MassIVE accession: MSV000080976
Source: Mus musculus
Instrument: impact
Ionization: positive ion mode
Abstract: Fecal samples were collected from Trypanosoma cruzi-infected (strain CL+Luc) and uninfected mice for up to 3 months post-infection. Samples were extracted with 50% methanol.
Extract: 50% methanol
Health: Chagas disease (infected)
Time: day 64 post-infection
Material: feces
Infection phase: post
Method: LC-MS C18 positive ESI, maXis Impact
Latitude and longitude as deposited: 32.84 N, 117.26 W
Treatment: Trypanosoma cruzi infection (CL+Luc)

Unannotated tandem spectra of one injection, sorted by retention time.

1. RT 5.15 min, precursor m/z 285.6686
ProductMz	Intensity
95.091	0.12
105.075	0.11
107.091	0.08
119.090	0.08
131.091	0.07
133.106	0.08
145.107	0.08
147.121	0.09
159.122	0.16
187.109	0.09
191.111	0.08
196.099	0.15
197.112	0.11
200.118	0.11
203.106	0.10
206.119	0.33
215.124	0.72
224.129	1.00
233.134	0.24
253.112	0.08
269.109	0.10
271.125	0.08

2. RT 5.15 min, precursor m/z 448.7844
ProductMz	Intensity
95.091	0.07
121.106	0.06
124.081	0.26
140.111	0.17
145.106	0.06
147.124	0.07
149.137	0.05
159.121	0.15
161.137	0.09
173.137	0.05
216.109	0.07
253.194	0.08
355.266	0.30
356.269	0.08
373.270	0.06
411.222	0.09
428.255	0.06
429.233	0.33
430.236	0.11
445.231	0.07
446.269	0.19
447.244	1.00

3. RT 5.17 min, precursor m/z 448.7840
ProductMz	Intensity
124.081	1.00
125.085	0.08
133.107	0.06
135.122	0.07
140.112	0.68
141.115	0.08
145.106	0.09
147.122	0.07
159.121	0.11
161.137	0.09
173.136	0.07
216.110	0.07
253.194	0.29
254.203	0.08
337.256	0.07
355.267	0.35
356.270	0.09
411.223	0.11
429.233	0.34
430.237	0.08
446.269	0.42
447.244	0.82

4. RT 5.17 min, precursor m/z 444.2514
ProductMz	Intensity
120.083	0.03
122.065	0.19
124.081	0.44
125.084	0.04
138.096	1.00
139.099	0.10
140.112	0.41
141.115	0.04
159.123	0.03
161.139	0.03
166.089	0.03
207.153	0.18
235.148	0.06
251.180	0.53
252.182	0.07
253.195	0.16
254.198	0.03
279.174	0.08
355.264	0.04
400.228	0.03
429.239	0.05
444.250	0.20

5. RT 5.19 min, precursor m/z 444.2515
ProductMz	Intensity
80.056	0.04
94.071	0.04
120.086	0.05
122.065	0.21
124.081	0.49
124.116	0.04
125.083	0.06
138.096	1.00
139.099	0.09
140.111	0.44
145.107	0.05
159.122	0.06
207.153	0.21
235.150	0.07
251.180	0.44
252.182	0.07
253.195	0.16
279.175	0.07
355.269	0.06
400.226	0.03
429.235	0.05
444.253	0.14

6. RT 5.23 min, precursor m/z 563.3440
ProductMz	Intensity
109.105	0.01
116.076	0.01
126.027	0.01
136.081	0.01
159.121	0.01
335.195	0.01
337.257	0.01
355.264	0.02
411.225	0.01
440.342	0.02
447.243	0.01
485.261	0.03
491.321	0.31
492.324	0.07
493.332	0.02
505.338	0.02
527.203	0.03
545.206	0.01
560.321	0.02
560.370	0.02
561.338	0.07
563.343	1.00

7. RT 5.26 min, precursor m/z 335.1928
ProductMz	Intensity
95.091	0.05
109.070	0.05
123.051	0.06
128.992	0.10
135.123	0.06
147.002	0.10
149.138	0.05
153.075	0.05
159.121	0.05
183.118	0.05
187.083	0.05
203.064	0.06
207.060	0.05
276.096	0.05
296.129	0.06
317.181	0.37
333.201	0.08
335.191	1.00

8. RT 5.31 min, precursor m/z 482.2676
ProductMz	Intensity
86.102	0.05
158.101	0.08
160.081	0.03
169.138	0.05
176.111	0.27
177.115	0.03
188.148	0.08
245.168	0.06
279.174	0.04
289.194	0.20
290.199	0.05
317.183	0.27
318.187	0.05
335.193	1.00
336.195	0.16
337.199	0.02
339.187	0.02
353.203	0.60
354.206	0.11

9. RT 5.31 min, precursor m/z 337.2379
ProductMz	Intensity
107.090	0.06
109.111	0.04
110.981	0.06
123.049	0.12
128.988	0.07
145.104	0.06
147.002	0.05
149.137	0.06
163.079	0.12
165.015	0.04
303.199	0.07
317.182	0.25
318.184	0.05
335.193	1.00
337.241	0.20

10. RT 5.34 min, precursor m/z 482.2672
ProductMz	Intensity
86.103	0.02
128.076	0.03
158.101	0.04
169.174	0.02
176.111	0.07
188.146	0.03
241.157	0.07
289.194	0.07
317.183	0.29
318.186	0.05
335.193	1.00
336.196	0.18
337.197	0.03
339.185	0.02
353.203	0.71
354.206	0.11
355.206	0.02

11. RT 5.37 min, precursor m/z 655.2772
ProductMz	Intensity
180.107	0.03
238.112	0.02
279.235	0.02
291.136	0.01
303.161	0.01
313.138	0.02
332.224	0.02
337.241	0.02
353.245	0.01
355.260	0.03
365.248	0.01
366.253	0.01
399.207	0.04
462.270	0.01
470.269	0.01
536.239	0.02
569.273	0.01
596.271	0.01
652.400	0.05
653.318	0.02
653.388	0.03
655.279	1.00

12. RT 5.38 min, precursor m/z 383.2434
ProductMz	Intensity
72.087	0.04
81.075	0.03
95.092	0.03
147.086	0.03
149.102	0.03
151.080	0.12
163.080	0.11
175.116	0.03
247.209	0.03
257.194	0.03
275.204	0.07
292.230	0.05
332.299	0.03
346.278	0.15
347.281	0.03
350.309	0.28
351.312	0.05
363.304	0.12
364.304	0.03
367.335	0.14
368.335	0.03
383.244	1.00

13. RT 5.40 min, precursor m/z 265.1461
ProductMz	Intensity
93.075	0.14
95.091	0.12
97.973	0.13
105.075	0.24
107.092	0.21
119.089	0.13
131.090	0.13
143.089	0.14
147.122	0.13
149.101	0.16
169.076	0.29
170.082	0.33
176.082	0.12
177.091	0.18
183.089	0.17
191.106	0.15
203.063	0.16
206.119	0.39
215.124	0.46
224.129	1.00
233.134	0.37
265.145	0.27

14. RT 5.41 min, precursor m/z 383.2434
ProductMz	Intensity
72.088	0.05
95.090	0.04
109.108	0.04
119.091	0.03
135.085	0.03
135.122	0.04
149.100	0.04
151.081	0.12
163.080	0.07
247.207	0.03
257.195	0.03
275.204	0.06
292.230	0.04
346.278	0.18
347.284	0.03
350.309	0.21
351.312	0.04
363.303	0.12
367.335	0.07
381.229	0.03
381.263	0.04
383.243	1.00

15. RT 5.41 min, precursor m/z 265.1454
ProductMz	Intensity
91.059	0.14
97.974	0.14
105.074	0.16
119.091	0.12
121.105	0.14
145.107	0.14
147.122	0.25
149.101	0.28
159.122	0.14
170.082	0.16
190.099	0.14
196.099	0.18
197.110	0.18
199.071	0.12
203.108	0.16
206.119	0.25
215.124	0.32
217.078	0.14
223.122	0.12
224.129	1.00
233.135	0.24
265.144	0.24

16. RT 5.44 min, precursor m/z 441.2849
ProductMz	Intensity
109.106	0.03
135.125	0.03
147.120	0.03
149.101	0.09
159.121	0.03
169.107	0.02
183.117	0.02
185.133	0.02
228.053	0.03
299.029	0.02
301.156	0.03
317.185	0.24
318.180	0.02
335.193	1.00
336.196	0.17
337.193	0.04
353.203	0.57
354.205	0.10
355.207	0.03
438.320	0.03
439.268	0.10
441.285	0.82

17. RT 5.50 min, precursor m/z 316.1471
ProductMz	Intensity
95.092	0.03
96.086	0.03
120.085	0.05
121.094	0.07
124.081	0.09
134.103	0.03
138.096	0.08
166.092	0.03
178.058	0.05
180.106	1.00
181.110	0.12
196.069	0.05
204.037	0.12
206.054	0.09
207.056	0.03
214.078	0.03
222.048	0.19
223.050	0.04
224.063	0.16
240.058	0.25
242.073	0.13
258.071	0.10

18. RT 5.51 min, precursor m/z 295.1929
ProductMz	Intensity
81.076	0.05
91.062	0.04
93.075	0.06
95.092	0.07
105.076	0.07
123.049	1.00
124.053	0.05
133.104	0.04
135.121	0.06
137.064	0.09
145.073	0.06
145.107	0.04
149.067	0.06
149.138	0.04
151.115	0.05
154.080	0.11
163.077	0.05
166.089	0.08
174.095	0.16
191.063	0.07
203.116	0.08
249.107	0.07

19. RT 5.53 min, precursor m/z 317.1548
ProductMz	Intensity
120.085	0.07
121.094	0.08
124.081	0.12
138.096	0.08
178.058	0.05
180.106	1.00
181.108	0.11
196.068	0.08
200.066	0.03
204.037	0.09
206.053	0.11
210.048	0.03
214.081	0.04
222.048	0.20
223.053	0.03
224.062	0.14
240.057	0.32
241.060	0.06
242.073	0.15
243.076	0.03
258.066	0.14
259.071	0.02

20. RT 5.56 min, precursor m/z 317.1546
ProductMz	Intensity
81.077	0.04
95.092	0.06
109.106	0.05
120.087	0.06
121.094	0.11
124.081	0.14
138.096	0.09
147.122	0.05
162.097	0.04
178.058	0.05
180.106	1.00
181.109	0.13
196.068	0.06
204.038	0.09
206.052	0.14
214.080	0.04
222.048	0.23
224.064	0.27
240.058	0.29
241.061	0.05
242.073	0.29
258.068	0.12

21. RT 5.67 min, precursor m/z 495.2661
ProductMz	Intensity
85.034	0.47
109.107	0.04
123.049	0.76
124.053	0.07
144.106	0.12
149.066	0.04
149.101	0.06
163.081	0.05
189.131	0.04
305.250	0.22
333.246	1.00
334.249	0.21
351.253	0.04
413.239	0.07
431.249	0.08
432.251	0.04
435.276	0.23
436.278	0.04
449.258	0.13
450.263	0.04
467.271	0.07
495.272	0.04

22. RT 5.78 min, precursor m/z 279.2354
ProductMz	Intensity
81.076	0.41
91.060	0.29
93.076	0.41
95.091	0.70
105.075	0.38
107.091	0.46
109.108	0.36
119.090	0.28
121.105	0.30
130.051	0.24
133.107	0.31
135.121	0.30
137.060	0.23
145.106	0.25
147.122	0.45
161.137	0.30
170.083	0.46
177.089	0.37
197.106	0.32
225.137	1.00
257.109	0.27
271.124	0.40

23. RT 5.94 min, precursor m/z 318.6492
ProductMz	Intensity
95.091	0.07
119.091	0.09
133.106	0.08
145.104	0.08
147.121	0.10
159.123	0.08
192.038	0.08
199.153	0.07
202.023	0.12
210.049	0.19
213.168	0.08
220.033	0.19
228.058	0.08
238.043	0.22
246.011	0.23
254.037	0.11
256.053	0.31
264.022	0.52
265.025	0.08
282.032	1.00
283.032	0.08
300.044	0.16

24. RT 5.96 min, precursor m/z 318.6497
ProductMz	Intensity
105.077	0.09
133.107	0.08
145.107	0.12
147.123	0.10
157.107	0.10
159.121	0.12
161.135	0.08
171.123	0.07
192.037	0.13
202.023	0.18
210.049	0.11
220.032	0.18
228.058	0.11
238.044	0.24
246.011	0.24
254.036	0.11
254.205	0.08
256.051	0.23
264.022	0.54
282.032	1.00
283.035	0.09
300.043	0.17

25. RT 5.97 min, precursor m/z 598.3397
ProductMz	Intensity
146.065	0.07
147.121	0.02
162.060	1.00
163.062	0.09
180.107	0.02
190.054	0.49
191.056	0.07
208.064	0.82
209.067	0.13
213.169	0.02
227.182	0.02
245.157	0.05
247.172	0.03
273.189	0.02
337.257	0.04
355.266	0.63
356.269	0.18
357.274	0.03

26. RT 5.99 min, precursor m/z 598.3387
ProductMz	Intensity
146.064	0.05
147.122	0.02
162.060	1.00
163.063	0.09
190.054	0.51
191.057	0.06
199.152	0.02
208.064	0.88
209.068	0.11
213.168	0.02
245.159	0.04
247.170	0.02
259.174	0.02
337.255	0.04
355.266	0.56
356.270	0.19

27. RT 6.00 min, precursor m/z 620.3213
ProductMz	Intensity
162.060	0.04
190.056	0.03
208.064	0.04
230.046	1.00
231.049	0.13
355.268	0.04
413.270	0.29
414.272	0.08
431.285	0.02
620.320	0.75

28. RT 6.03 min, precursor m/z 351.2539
ProductMz	Intensity
95.091	0.12
100.117	0.08
105.050	0.07
107.091	0.08
119.090	0.10
149.136	0.11
151.081	0.08
159.120	0.14
186.024	0.11
202.023	0.09
204.037	0.20
220.031	0.16
222.049	0.13
230.015	0.16
238.040	0.14
240.056	0.16
248.028	0.62
266.036	0.97
282.031	0.16
284.047	0.11
335.193	0.14
351.254	1.00

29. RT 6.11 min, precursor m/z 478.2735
ProductMz	Intensity
95.091	0.07
124.115	0.11
135.123	0.05
147.121	0.06
151.080	0.06
158.102	0.26
206.107	0.07
271.184	0.43
272.190	0.07
299.177	0.05
395.227	0.11
413.237	0.33
414.243	0.12
419.253	0.07
431.247	0.73
432.251	0.16
437.268	0.09
449.260	1.00
450.265	0.28
451.262	0.07
467.268	0.34
468.271	0.07

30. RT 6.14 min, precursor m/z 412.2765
ProductMz	Intensity
95.091	0.08
109.107	0.07
119.091	0.07
121.106	0.06
133.106	0.08
135.122	0.14
147.122	0.16
149.137	0.12
161.137	0.13
163.153	0.08
175.152	0.09
195.142	0.07
201.166	0.08
215.184	0.10
221.156	0.07
247.173	0.12
249.186	0.07
261.189	0.07
275.206	0.11
357.282	1.00
358.285	0.22
395.229	0.12

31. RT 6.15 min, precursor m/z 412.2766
ProductMz	Intensity
107.092	0.13
109.105	0.08
119.090	0.08
121.107	0.08
133.106	0.09
135.121	0.17
147.122	0.16
149.137	0.12
161.138	0.16
163.153	0.09
175.153	0.09
195.142	0.07
201.168	0.09
215.183	0.11
221.157	0.08
247.173	0.13
261.188	0.07
275.204	0.07
339.271	0.06
357.281	1.00
358.286	0.23
395.229	0.15

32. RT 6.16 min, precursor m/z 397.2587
ProductMz	Intensity
93.074	0.03
95.092	0.03
105.076	0.03
109.107	0.03
119.091	0.03
121.107	0.02
133.106	0.05
135.120	0.04
147.121	0.04
149.137	0.03
159.122	0.02
181.128	0.02
189.170	0.03
201.172	0.03
215.181	0.03
229.200	0.03
275.203	0.03
321.261	0.04
339.270	0.03
357.281	0.20
358.284	0.04
397.259	1.00

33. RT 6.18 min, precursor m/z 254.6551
ProductMz	Intensity
81.076	0.54
91.060	0.44
93.075	0.48
95.091	0.75
105.075	0.59
107.091	1.00
109.106	0.46
119.091	0.44
133.106	0.45
143.059	0.44
147.122	0.40
157.022	0.37
170.083	0.79
175.032	0.33
184.097	0.59
185.052	0.40
193.041	0.46
198.117	0.37
203.064	0.46
217.079	0.54
225.135	0.81
231.094	0.38

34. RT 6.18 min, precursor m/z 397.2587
ProductMz	Intensity
81.077	0.04
85.034	0.13
95.091	0.03
107.091	0.05
109.106	0.05
119.090	0.03
121.106	0.05
133.107	0.04
135.120	0.04
144.108	0.04
145.104	0.03
147.122	0.03
161.139	0.05
175.152	0.06
189.169	0.03
195.142	0.03
201.167	0.03
215.183	0.05
263.204	0.03
357.281	0.16
358.286	0.07
397.258	1.00

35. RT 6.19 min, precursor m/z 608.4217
ProductMz	Intensity
195.142	0.04
215.184	0.05
261.189	0.03
275.203	0.04
339.271	0.03
357.282	1.00
358.285	0.25
359.289	0.04
403.272	0.04
411.263	0.04
412.276	0.04
413.238	0.05
429.234	0.05
431.250	0.17
432.250	0.04
447.245	0.15
448.248	0.05
449.260	0.41
450.263	0.10
465.255	0.04
467.271	0.17
468.272	0.05

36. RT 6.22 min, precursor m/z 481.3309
ProductMz	Intensity
147.120	0.01
149.102	0.03
184.077	0.01
191.107	0.01
271.186	0.02
306.284	0.14
307.286	0.04
313.216	0.03
341.210	0.03
357.277	0.01
397.275	0.08
398.276	0.03
414.239	0.01
431.254	0.01
432.248	0.01
437.268	0.07
438.271	0.02
450.263	0.03
451.267	0.01
463.325	0.02
479.275	0.01
481.331	1.00

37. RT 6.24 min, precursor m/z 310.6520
ProductMz	Intensity
95.091	0.08
123.049	0.12
133.105	0.08
145.107	0.08
147.120	0.12
159.122	0.10
184.010	0.08
185.136	0.07
186.028	0.16
202.022	0.23
204.037	0.14
220.033	0.26
222.047	0.21
227.183	0.07
230.016	0.21
238.043	0.43
239.184	0.08
240.060	0.27
248.027	0.62
266.037	1.00
267.040	0.08
284.048	0.13

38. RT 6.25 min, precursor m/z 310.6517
ProductMz	Intensity
105.075	0.11
107.090	0.08
123.049	0.28
133.107	0.08
145.106	0.12
147.121	0.08
159.121	0.13
184.010	0.10
186.027	0.18
199.153	0.09
202.020	0.22
204.038	0.14
220.032	0.30
222.047	0.26
230.017	0.26
238.042	0.39
239.184	0.08
240.058	0.25
248.026	0.58
266.037	1.00
267.039	0.10
284.045	0.10

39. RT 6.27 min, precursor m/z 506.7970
ProductMz	Intensity
107.089	0.09
146.066	0.09
147.121	0.12
161.137	0.10
221.158	0.09
230.017	0.22
248.027	0.61
266.036	1.00
267.040	0.10
284.048	0.11
311.154	0.11
355.265	0.93
356.269	0.34
357.282	0.48
358.284	0.18
411.227	0.11
413.242	0.10
429.232	0.18
431.249	0.14
447.244	0.20
449.260	0.28
465.255	0.15

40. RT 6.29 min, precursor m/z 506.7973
ProductMz	Intensity
107.091	0.10
147.122	0.11
161.136	0.11
230.015	0.20
248.026	0.46
266.037	0.77
267.039	0.12
284.048	0.12
311.153	0.12
355.266	1.00
356.268	0.18
357.281	0.49
358.283	0.17
411.223	0.10
413.241	0.13
429.230	0.12
431.248	0.14
447.243	0.24
449.258	0.30
450.262	0.13
465.256	0.13
467.269	0.09

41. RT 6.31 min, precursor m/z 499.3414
ProductMz	Intensity
95.092	0.02
107.091	0.01
109.105	0.02
124.045	0.02
173.137	0.01
184.077	0.01
333.243	0.03
357.285	0.02
367.218	0.01
368.223	0.02
397.231	0.01
431.244	0.01
433.279	0.01
461.296	0.09
461.792	0.03
462.301	0.02
479.311	0.03
496.305	0.02
497.208	0.02
497.317	0.46
497.805	0.12
499.342	1.00

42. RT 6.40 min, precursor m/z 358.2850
ProductMz	Intensity
81.076	0.38
95.091	0.59
105.075	0.62
107.091	0.84
109.107	0.55
119.090	0.63
121.106	0.68
133.106	0.94
135.122	0.97
145.106	0.45
147.121	0.91
149.137	0.66
159.121	0.49
161.138	0.80
175.153	0.50
195.143	0.39
201.167	0.44
215.183	1.00
221.158	0.37
247.173	0.69
261.188	0.40
358.285	0.52

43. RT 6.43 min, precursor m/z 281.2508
ProductMz	Intensity
86.102	0.11
95.090	0.15
98.989	0.08
104.112	0.58
112.997	0.21
118.926	0.17
121.108	0.07
125.005	0.19
131.007	0.23
136.936	0.37
139.037	0.08
149.023	0.13
154.946	0.24
162.953	0.14
172.954	0.21
180.961	0.35
184.077	1.00
190.965	0.13
198.970	0.19
210.968	0.18
216.981	0.32
228.984	0.13

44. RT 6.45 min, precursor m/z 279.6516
ProductMz	Intensity
79.060	0.08
86.101	0.15
91.059	0.08
93.077	0.08
95.091	0.07
104.112	0.46
112.996	0.28
125.004	0.26
131.006	0.28
133.105	0.09
136.937	0.23
147.122	0.10
149.017	0.08
154.947	0.22
162.953	0.18
172.957	0.19
180.960	0.18
184.077	1.00
198.973	0.19
210.970	0.18
216.982	0.20
228.982	0.15

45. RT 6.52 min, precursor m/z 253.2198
ProductMz	Intensity
81.077	0.06
97.034	0.06
107.089	0.06
127.081	0.10
185.053	0.05
190.969	0.06
253.221	1.00

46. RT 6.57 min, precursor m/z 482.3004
ProductMz	Intensity
107.091	0.08
109.106	0.06
121.108	0.07
131.076	0.15
147.123	0.08
149.100	0.20
184.077	0.12
189.135	0.08
201.101	0.12
230.123	0.06
308.299	0.31
309.300	0.12
351.237	0.06
397.276	0.11
446.288	0.37
446.758	0.06
446.790	0.17
447.288	0.06
479.311	0.10
480.284	0.14
480.341	0.06
482.299	1.00

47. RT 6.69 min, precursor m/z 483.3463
ProductMz	Intensity
159.120	0.01
232.152	0.01
241.154	0.01
308.300	0.02
313.273	0.01
397.276	0.01
441.345	0.01
463.285	0.01
464.288	0.01
481.331	0.13
483.346	1.00

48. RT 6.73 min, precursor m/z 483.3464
ProductMz	Intensity
95.094	0.01
149.103	0.01
159.123	0.01
161.142	0.01
205.090	0.01
241.157	0.01
250.160	0.01
309.298	0.01
333.238	0.01
339.289	0.01
350.240	0.01
397.273	0.01
409.271	0.01
417.276	0.01
427.283	0.01
463.268	0.01
466.334	0.01
480.274	0.01
481.296	0.10
481.326	0.11
483.347	1.00

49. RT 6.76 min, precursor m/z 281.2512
ProductMz	Intensity
67.062	0.25
79.061	0.21
81.076	0.80
83.092	0.40
93.075	0.39
95.091	1.00
97.108	0.28
105.075	0.30
107.091	0.61
109.107	0.60
119.091	0.47
121.107	0.41
133.106	0.42
135.122	0.45
147.121	0.53
149.137	0.26
161.137	0.25
175.151	0.22
179.147	0.20
222.130	0.24
240.143	0.22
281.252	0.26

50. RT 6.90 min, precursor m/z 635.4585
ProductMz	Intensity
243.095	0.03
261.103	0.04
317.212	0.03
319.198	0.03
337.208	0.45
338.212	0.10
339.203	0.02
355.218	1.00
356.221	0.21
357.224	0.03
370.200	0.02
373.230	0.06
635.456	0.06

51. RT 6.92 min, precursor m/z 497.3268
ProductMz	Intensity
97.069	0.01
104.112	0.01
121.103	0.01
123.121	0.01
125.002	0.01
131.077	0.01
164.110	0.01
165.091	0.01
184.077	0.07
258.118	0.01
353.201	0.01
411.256	0.01
427.293	0.01
477.304	0.01
478.339	0.01
495.240	0.01
495.314	0.06
497.326	1.00

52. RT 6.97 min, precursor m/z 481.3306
ProductMz	Intensity
86.102	0.02
104.112	0.05
125.005	0.05
149.134	0.01
165.098	0.02
181.030	0.03
184.079	0.08
187.040	0.01
203.110	0.01
224.097	0.03
240.103	0.02
310.243	0.01
317.250	0.04
318.249	0.01
337.214	0.02
343.230	0.01
353.198	0.01
355.219	0.02
445.284	0.01
479.282	0.02
479.313	0.02
481.331	1.00

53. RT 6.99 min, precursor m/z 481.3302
ProductMz	Intensity
81.075	0.02
86.103	0.04
104.112	0.06
107.091	0.02
125.006	0.09
131.092	0.02
149.101	0.02
149.139	0.02
165.093	0.05
181.034	0.03
184.077	0.15
187.040	0.03
224.098	0.06
231.137	0.02
240.103	0.04
313.274	0.02
317.251	0.04
355.216	0.02
411.177	0.02
479.244	0.02
479.304	0.06
481.330	1.00

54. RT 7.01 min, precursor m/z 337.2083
ProductMz	Intensity
123.048	0.27
135.120	0.09
243.091	0.11
245.104	0.06
261.105	0.10
301.156	0.11
319.199	0.19
337.207	1.00

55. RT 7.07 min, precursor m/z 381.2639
ProductMz	Intensity
109.105	0.03
145.107	0.07
261.106	0.04
319.198	0.07
335.192	0.04
337.208	0.22
338.211	0.04
353.204	0.12
355.220	0.10
356.222	0.03
381.265	1.00

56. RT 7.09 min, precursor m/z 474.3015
ProductMz	Intensity
105.075	0.05
123.121	0.03
131.077	0.09
147.119	0.04
149.102	0.06
165.096	0.06
174.093	0.04
201.010	0.04
201.103	0.07
230.123	0.07
251.108	0.04
259.145	0.07
290.174	0.03
301.227	0.05
430.303	0.06
433.263	0.03
438.290	0.34
438.790	0.35
439.298	0.05
471.304	0.04
471.346	0.04
474.303	1.00

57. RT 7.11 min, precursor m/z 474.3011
ProductMz	Intensity
109.106	0.02
119.091	0.02
131.073	0.03
132.078	0.02
133.109	0.02
149.102	0.04
149.137	0.02
165.094	0.06
181.087	0.02
189.130	0.02
191.106	0.02
201.101	0.07
223.132	0.02
230.122	0.02
259.146	0.03
281.144	0.03
430.302	0.02
438.293	0.39
438.792	0.25
439.296	0.07
472.264	0.02
474.303	1.00

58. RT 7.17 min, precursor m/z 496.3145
ProductMz	Intensity
95.090	0.02
98.990	0.02
116.077	0.02
117.097	0.02
121.107	0.03
123.124	0.02
124.045	0.03
147.120	0.02
155.015	0.05
389.219	0.02
433.261	0.02
435.238	0.02
449.261	0.03
460.303	0.04
467.813	0.02
477.330	0.02
493.262	0.02
493.298	0.02
494.355	0.03
496.314	1.00

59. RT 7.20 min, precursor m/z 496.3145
ProductMz	Intensity
95.090	0.02
98.989	0.05
121.105	0.02
124.042	0.02
155.014	0.06
223.129	0.03
313.200	0.02
389.209	0.03
389.241	0.02
429.294	0.02
447.259	0.04
449.257	0.03
451.278	0.03
460.303	0.02
467.313	0.03
467.813	0.02
468.319	0.02
477.324	0.03
493.297	0.02
493.341	0.02
494.346	0.02
496.314	1.00

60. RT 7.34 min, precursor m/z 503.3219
ProductMz	Intensity
131.075	0.06
181.086	0.01
201.102	0.03
223.133	0.01
273.169	0.01
288.162	0.01
357.234	0.01
389.253	0.02
438.287	0.02
461.269	0.01
467.310	0.39
467.760	0.02
467.815	0.25
468.316	0.09
468.816	0.02
483.349	0.02
500.346	0.01
500.389	0.03
501.336	0.05
503.322	1.00

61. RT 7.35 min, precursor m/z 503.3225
ProductMz	Intensity
117.095	0.01
121.106	0.02
131.074	0.07
160.063	0.02
174.097	0.02
181.087	0.02
201.100	0.02
223.138	0.02
230.120	0.02
259.135	0.03
449.261	0.02
451.277	0.01
467.312	0.42
467.764	0.02
467.814	0.23
468.318	0.07
468.820	0.02
500.386	0.04
501.348	0.05
503.323	1.00

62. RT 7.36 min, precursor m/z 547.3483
ProductMz	Intensity
103.043	0.01
117.096	0.02
131.075	0.01
175.137	0.01
184.077	0.02
313.201	0.01
317.157	0.01
371.244	0.01
375.203	0.02
433.242	0.03
487.280	0.02
491.285	0.02
505.326	0.02
509.334	0.01
511.336	0.02
511.844	0.02
518.347	0.01
518.849	0.02
523.331	0.02
544.336	0.01
545.358	0.02
547.349	1.00

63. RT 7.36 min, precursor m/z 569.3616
ProductMz	Intensity
81.036	0.01
117.096	0.03
131.074	0.02
142.942	0.02
165.094	0.02
175.136	0.02
361.183	0.02
419.230	0.03
477.270	0.02
533.354	0.01
533.861	0.01
535.306	0.01
540.359	0.04
540.856	0.01
567.369	0.01
569.361	1.00
